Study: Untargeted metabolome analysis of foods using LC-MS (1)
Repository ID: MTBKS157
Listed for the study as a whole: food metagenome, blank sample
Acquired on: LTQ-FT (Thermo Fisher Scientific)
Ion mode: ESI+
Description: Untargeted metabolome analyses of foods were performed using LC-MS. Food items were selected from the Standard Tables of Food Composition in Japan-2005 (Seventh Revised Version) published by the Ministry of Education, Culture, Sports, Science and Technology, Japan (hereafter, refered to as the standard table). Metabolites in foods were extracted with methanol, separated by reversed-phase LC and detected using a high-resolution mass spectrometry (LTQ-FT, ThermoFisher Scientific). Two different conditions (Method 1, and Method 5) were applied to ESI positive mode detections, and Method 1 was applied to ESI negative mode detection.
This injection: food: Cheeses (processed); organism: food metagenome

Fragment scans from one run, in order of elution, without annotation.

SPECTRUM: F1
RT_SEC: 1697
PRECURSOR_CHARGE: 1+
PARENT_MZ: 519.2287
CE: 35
# peak_mz;Height
148.0072;4
197.1691;8
225.0820;35
241.1595;20
243.1671;7
259.0872;86
277.0941;75
326.1729;7
354.0797;100
372.2444;51
465.2604;6
483.2194;31
501.1376;67
$$$$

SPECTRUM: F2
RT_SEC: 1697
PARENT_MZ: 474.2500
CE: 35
# peak_mz;Height
203.0192;3
229.1279;4
244.1225;5
245.1073;14
246.2525;7
262.1102;62
327.1240;15
342.1336;7
416.9254;4
425.7834;100
456.1899;18
457.2862;21
$$$$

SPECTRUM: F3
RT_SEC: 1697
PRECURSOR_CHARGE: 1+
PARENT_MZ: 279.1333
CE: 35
# peak_mz;Height
115.9547;46
135.9833;23
146.9580;5
234.1845;4
262.0751;100
$$$$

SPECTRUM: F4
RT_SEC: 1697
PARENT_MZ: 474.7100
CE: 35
# peak_mz;Height
228.0118;4
245.1104;8
246.1474;6
262.0709;43
327.2040;11
342.1278;3
417.0254;4
425.8866;100
456.2480;12
457.2114;14
465.8523;5
$$$$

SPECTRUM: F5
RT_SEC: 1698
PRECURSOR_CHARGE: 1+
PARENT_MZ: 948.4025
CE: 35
# peak_mz;Height
850.4869;100
$$$$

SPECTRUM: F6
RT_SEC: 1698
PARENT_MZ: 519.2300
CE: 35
# peak_mz;Height
148.0750;5
197.0236;7
225.0000;37
241.1256;20
243.1237;5
259.0851;78
277.1218;74
326.1449;5
354.0912;100
372.2165;50
465.1305;6
483.2089;40
501.2028;65
$$$$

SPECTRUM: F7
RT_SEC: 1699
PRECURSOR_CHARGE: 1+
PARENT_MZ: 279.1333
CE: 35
# peak_mz;Height
115.9093;48
135.9657;24
146.9112;4
262.0960;100
$$$$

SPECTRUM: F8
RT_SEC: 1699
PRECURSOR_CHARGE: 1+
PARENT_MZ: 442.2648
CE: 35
# peak_mz;Height
213.0661;3
230.1395;100
231.1072;15
$$$$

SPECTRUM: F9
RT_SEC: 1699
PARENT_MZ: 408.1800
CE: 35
# peak_mz;Height
147.9783;5
233.0566;36
244.2640;4
245.1893;100
261.1021;86
390.1435;11
391.2001;12
$$$$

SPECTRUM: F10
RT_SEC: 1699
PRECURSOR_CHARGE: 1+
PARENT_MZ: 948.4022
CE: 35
# peak_mz;Height
850.5577;100
930.4083;4
$$$$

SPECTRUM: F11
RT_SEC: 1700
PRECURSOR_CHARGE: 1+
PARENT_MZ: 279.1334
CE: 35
# peak_mz;Height
116.0225;47
136.0057;25
147.0536;5
262.1648;100
$$$$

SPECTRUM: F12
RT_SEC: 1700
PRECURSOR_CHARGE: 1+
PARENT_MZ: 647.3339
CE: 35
# peak_mz;Height
347.1899;5
411.2551;10
429.1949;14
430.3695;10
448.3326;26
480.1954;3
481.1884;4
498.2626;14
499.2451;3
516.3469;41
594.2812;5
611.4095;16
612.4247;8
629.3586;100
630.4454;8
$$$$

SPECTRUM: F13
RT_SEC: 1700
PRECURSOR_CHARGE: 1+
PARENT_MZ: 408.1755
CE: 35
# peak_mz;Height
147.8317;7
233.1551;35
245.1024;100
261.0219;90
374.7325;5
390.1987;16
391.1847;10
397.0330;4
$$$$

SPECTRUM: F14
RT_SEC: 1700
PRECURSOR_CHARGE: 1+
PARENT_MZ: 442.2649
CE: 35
# peak_mz;Height
230.1190;100
231.1774;16
$$$$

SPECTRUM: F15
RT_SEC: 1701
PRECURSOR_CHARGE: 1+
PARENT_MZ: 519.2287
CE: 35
# peak_mz;Height
148.0417;5
197.2148;6
224.9847;38
226.0226;9
241.0859;20
242.1556;4
243.1593;4
259.0737;96
260.1902;21
277.1027;94
278.1614;18
326.0486;6
354.1513;100
355.1630;43
372.1834;52
373.2692;17
465.2313;4
483.2500;35
484.2492;17
501.1581;94
502.2950;38
$$$$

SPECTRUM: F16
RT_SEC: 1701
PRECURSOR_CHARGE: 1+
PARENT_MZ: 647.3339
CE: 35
# peak_mz;Height
230.1213;4
317.1396;3
347.2812;5
411.2027;16
429.1924;17
430.3062;11
448.2230;26
480.3603;5
481.2944;5
498.2826;20
499.2657;5
516.2794;46
594.3582;5
611.3688;19
612.4330;9
629.3464;100
630.4357;10
$$$$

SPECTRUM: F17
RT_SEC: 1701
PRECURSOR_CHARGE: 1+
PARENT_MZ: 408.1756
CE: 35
# peak_mz;Height
135.9678;3
148.0202;6
233.0684;35
245.1806;100
261.1262;86
390.1745;13
391.1900;12
$$$$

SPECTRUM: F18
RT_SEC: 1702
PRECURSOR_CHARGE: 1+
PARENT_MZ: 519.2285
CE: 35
# peak_mz;Height
147.9909;7
197.1751;6
224.9998;31
226.0866;8
241.0840;17
242.1391;4
243.0881;4
259.0797;80
260.1718;15
277.1047;73
278.2026;17
326.1373;7
327.2295;3
354.1227;100
355.1453;29
372.1338;54
373.1908;18
465.1861;5
483.1711;30
484.2144;14
501.1985;85
502.1929;30
$$$$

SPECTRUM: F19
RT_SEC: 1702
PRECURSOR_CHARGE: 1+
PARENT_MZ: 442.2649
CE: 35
# peak_mz;Height
213.1061;3
230.1346;100
231.0768;16
$$$$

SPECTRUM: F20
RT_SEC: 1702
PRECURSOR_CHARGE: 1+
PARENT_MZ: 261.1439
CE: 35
# peak_mz;Height
244.1263;100
245.0618;15
$$$$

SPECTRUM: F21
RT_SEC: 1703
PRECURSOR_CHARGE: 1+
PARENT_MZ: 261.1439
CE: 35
# peak_mz;Height
243.0798;100
$$$$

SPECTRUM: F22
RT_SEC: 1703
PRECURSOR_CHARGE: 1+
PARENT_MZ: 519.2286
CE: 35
# peak_mz;Height
147.9760;7
197.0927;7
198.1553;3
225.0708;32
226.0770;12
241.0776;20
242.1530;8
243.1614;5
259.1271;100
260.1308;37
277.0674;94
278.0762;28
326.2111;4
327.2453;3
354.0676;99
355.1129;64
372.1536;51
373.2709;32
465.0342;7
466.1374;5
483.2338;33
484.1697;22
501.1725;87
502.3116;48
$$$$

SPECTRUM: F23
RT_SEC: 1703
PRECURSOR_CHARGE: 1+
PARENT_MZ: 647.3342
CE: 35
# peak_mz;Height
347.1772;4
394.4004;4
411.2971;10
429.1617;12
430.3773;10
448.2173;26
481.2681;4
498.2793;17
499.3567;5
516.3123;35
611.4020;15
612.4366;9
629.3725;100
630.4758;7
$$$$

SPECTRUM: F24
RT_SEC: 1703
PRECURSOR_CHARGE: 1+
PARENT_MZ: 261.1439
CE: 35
# peak_mz;Height
244.0883;100
245.0988;6
$$$$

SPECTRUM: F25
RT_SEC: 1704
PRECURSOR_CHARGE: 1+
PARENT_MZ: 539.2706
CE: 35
# peak_mz;Height
212.1820;3
243.2275;10
261.2328;11
262.1351;4
279.1650;100
377.8831;6
426.0116;9
443.0349;8
451.2878;68
452.0096;11
453.0629;4
465.0537;13
465.8986;4
477.8599;6
481.3953;4
490.2231;4
494.1011;4
495.4977;3
497.1608;12
498.5865;3
501.9996;5
506.3337;8
520.3937;4
521.2802;13
526.1259;10
529.5759;77
530.6876;11
$$$$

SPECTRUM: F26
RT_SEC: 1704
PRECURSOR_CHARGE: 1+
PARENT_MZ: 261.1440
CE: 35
# peak_mz;Height
243.0607;100
$$$$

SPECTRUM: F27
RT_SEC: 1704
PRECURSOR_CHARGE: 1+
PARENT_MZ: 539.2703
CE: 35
# peak_mz;Height
261.1255;10
279.1726;100
390.7411;4
425.6632;3
442.1227;5
451.4072;36
456.1741;6
462.9816;5
465.5065;4
478.1258;5
494.2192;4
497.1768;6
498.8494;4
505.7958;3
521.3529;13
525.8318;10
529.5114;34
530.5226;9
$$$$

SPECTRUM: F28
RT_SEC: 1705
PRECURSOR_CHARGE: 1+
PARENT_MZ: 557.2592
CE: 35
# peak_mz;Height
261.9987;5
279.0880;100
373.2213;20
401.4186;20
402.1542;3
508.5110;7
529.0895;3
539.3647;5
548.1366;6
$$$$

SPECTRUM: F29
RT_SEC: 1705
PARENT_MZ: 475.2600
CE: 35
# peak_mz;Height
203.0059;4
226.1404;3
227.0795;4
228.0205;6
244.2111;7
245.0435;20
246.1150;7
262.1014;100
263.1367;26
327.1215;20
328.1835;8
425.9425;72
426.9372;4
456.2423;17
457.2435;38
458.2015;17
$$$$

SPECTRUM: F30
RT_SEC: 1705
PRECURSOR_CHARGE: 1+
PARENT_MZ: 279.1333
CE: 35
# peak_mz;Height
115.9204;60
117.0311;16
135.9879;35
136.9665;14
146.9320;5
234.0347;3
262.0833;94
263.1976;100
$$$$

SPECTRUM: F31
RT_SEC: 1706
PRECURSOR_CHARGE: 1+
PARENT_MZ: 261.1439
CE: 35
# peak_mz;Height
243.0834;100
$$$$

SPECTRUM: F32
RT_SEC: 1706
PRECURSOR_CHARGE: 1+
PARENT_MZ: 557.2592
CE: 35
# peak_mz;Height
279.1385;100
311.1830;4
373.2985;14
401.4363;29
413.9644;4
470.3344;5
499.4579;4
539.2524;3
547.9225;4
$$$$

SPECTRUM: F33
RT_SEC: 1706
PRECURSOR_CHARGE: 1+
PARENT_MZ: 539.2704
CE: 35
# peak_mz;Height
246.1464;3
261.0898;9
262.1409;3
279.0511;100
423.4279;3
451.3384;40
452.2903;6
456.2259;7
469.3705;3
478.1932;10
493.2100;4
494.4000;6
500.9257;4
501.7221;7
506.5466;5
512.0179;3
521.0965;8
523.5600;3
525.7225;16
528.8782;10
529.6348;23
530.5585;4
$$$$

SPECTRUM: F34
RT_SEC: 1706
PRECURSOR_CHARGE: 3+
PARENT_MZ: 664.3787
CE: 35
# peak_mz;Height
583.0767;39
587.7790;3
611.2510;4
611.8535;3
614.8030;7
620.7612;100
647.2501;14
652.8943;11
653.6616;8
824.7747;4
861.4829;4
873.9289;26
874.7639;10
930.3928;18
931.4108;4
1918.5992;6
1935.4869;7
1985.1537;6
1987.3293;8
1988.1871;6
$$$$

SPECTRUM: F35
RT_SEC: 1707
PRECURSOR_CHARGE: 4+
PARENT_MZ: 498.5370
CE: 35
# peak_mz;Height
437.4841;6
465.7694;10
550.0201;7
583.0439;46
620.7530;100
$$$$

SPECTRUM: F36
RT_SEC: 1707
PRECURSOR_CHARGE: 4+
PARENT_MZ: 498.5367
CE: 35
# peak_mz;Height
437.5125;6
465.7426;8
549.9944;8
583.0893;49
620.7637;100
1984.8860;5
$$$$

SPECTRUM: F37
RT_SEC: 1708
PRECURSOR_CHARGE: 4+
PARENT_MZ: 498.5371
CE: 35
# peak_mz;Height
437.2969;6
465.7261;6
549.9983;6
582.9719;42
620.6529;100
1836.5393;3
1956.4651;5
1974.5216;9
$$$$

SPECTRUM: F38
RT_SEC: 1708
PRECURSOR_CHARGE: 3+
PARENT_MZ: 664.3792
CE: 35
# peak_mz;Height
549.9396;4
573.5354;5
583.0237;28
611.3903;3
614.7803;6
615.4276;4
620.8042;100
647.2219;16
649.7979;4
652.9390;13
653.6043;5
824.1728;4
824.9266;4
865.1155;3
873.8777;29
874.7708;7
930.4119;14
931.1763;4
1909.3214;4
1934.0790;3
1969.5594;4
1982.7859;5
1985.8348;4
$$$$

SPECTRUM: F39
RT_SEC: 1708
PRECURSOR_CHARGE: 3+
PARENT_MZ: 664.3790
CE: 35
# peak_mz;Height
549.9493;5
582.9269;32
611.3187;4
614.7651;9
620.6170;100
621.3479;3
647.0161;8
647.6802;5
653.0408;17
699.5071;3
759.6794;3
824.3144;9
864.7950;4
873.8638;35
930.4440;16
1942.9338;4
$$$$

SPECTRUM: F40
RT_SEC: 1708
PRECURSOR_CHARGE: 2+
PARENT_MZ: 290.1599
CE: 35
# peak_mz;Height
219.0338;24
247.0084;57
272.1446;4
281.1598;5
333.2758;100
334.2547;7
480.3130;44
481.3311;6
$$$$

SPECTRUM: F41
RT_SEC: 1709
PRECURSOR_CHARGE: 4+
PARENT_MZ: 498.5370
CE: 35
# peak_mz;Height
437.4590;5
465.7220;9
550.0180;6
583.0527;45
620.7570;100
$$$$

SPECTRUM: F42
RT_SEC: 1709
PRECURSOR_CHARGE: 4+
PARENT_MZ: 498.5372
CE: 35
# peak_mz;Height
437.3934;5
465.6626;9
549.8788;8
582.9548;44
620.6685;100
1919.6031;4
1981.2594;6
$$$$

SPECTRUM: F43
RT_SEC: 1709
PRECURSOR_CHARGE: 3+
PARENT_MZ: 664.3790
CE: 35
# peak_mz;Height
577.2247;3
583.0839;30
614.9121;7
620.7629;100
647.2389;15
652.9215;10
653.5779;8
824.2377;4
873.8415;25
874.7497;6
930.4238;14
931.1250;4
1977.1503;3
$$$$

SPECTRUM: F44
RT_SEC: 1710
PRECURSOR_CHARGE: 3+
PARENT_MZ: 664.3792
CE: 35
# peak_mz;Height
549.9294;6
582.9886;38
587.6539;3
611.4867;4
614.7869;9
620.6678;100
647.2319;17
653.1142;17
759.8403;4
824.3315;8
861.0457;4
873.8758;36
930.4370;19
1938.8820;4
1986.0514;3
1993.4257;6
$$$$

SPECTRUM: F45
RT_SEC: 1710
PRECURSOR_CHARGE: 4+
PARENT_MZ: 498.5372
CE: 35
# peak_mz;Height
437.4936;6
465.7554;9
549.9696;6
583.0978;51
620.8220;100
1978.2704;3
1993.1935;4
$$$$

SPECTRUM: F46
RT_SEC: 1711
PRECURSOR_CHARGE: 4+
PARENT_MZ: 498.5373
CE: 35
# peak_mz;Height
437.4286;5
465.6880;8
549.9297;4
582.9920;43
620.6550;100
1973.3053;4
$$$$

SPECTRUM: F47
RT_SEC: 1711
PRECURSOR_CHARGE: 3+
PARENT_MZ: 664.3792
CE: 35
# peak_mz;Height
550.0246;5
582.9892;32
587.6061;4
611.4039;6
614.7491;5
615.3607;4
620.7161;100
647.2525;19
653.0825;12
824.0881;5
824.8226;3
873.9188;34
930.4505;16
1886.0183;5
1950.9421;4
1982.7678;3
$$$$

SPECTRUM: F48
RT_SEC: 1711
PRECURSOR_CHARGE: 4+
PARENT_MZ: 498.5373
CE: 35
# peak_mz;Height
437.4405;6
465.8004;9
550.0954;5
583.1047;42
620.8243;100
$$$$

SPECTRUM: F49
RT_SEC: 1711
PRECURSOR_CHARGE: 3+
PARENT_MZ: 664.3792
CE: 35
# peak_mz;Height
583.0833;27
583.9296;3
611.4724;4
615.0005;8
620.8284;100
647.0948;12
647.7128;6
653.1894;15
653.9308;4
824.3288;7
873.9360;26
874.8315;9
930.4328;15
931.3492;6
1976.1199;3
$$$$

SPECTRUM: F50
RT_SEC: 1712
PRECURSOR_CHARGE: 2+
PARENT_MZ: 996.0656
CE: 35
# peak_mz;Height
364.3115;5
699.4072;4
824.0917;5
857.6741;8
865.0525;5
873.8430;18
921.5348;8
922.2308;5
930.4010;29
970.0217;9
970.7036;4
978.6426;88
979.2754;100
987.6365;15
1134.6853;4
1292.8770;15
1293.9652;7
1610.0217;6
1721.0579;15
1722.0315;10
1737.9763;6
1739.0626;5
1940.2667;6
1944.6832;9
1978.8898;9
1984.3290;4
1986.6656;11
1987.8138;12
$$$$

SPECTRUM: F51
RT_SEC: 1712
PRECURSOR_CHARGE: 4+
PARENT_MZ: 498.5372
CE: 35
# peak_mz;Height
437.5500;8
465.8197;10
550.1993;7
583.0921;44
620.8271;100
$$$$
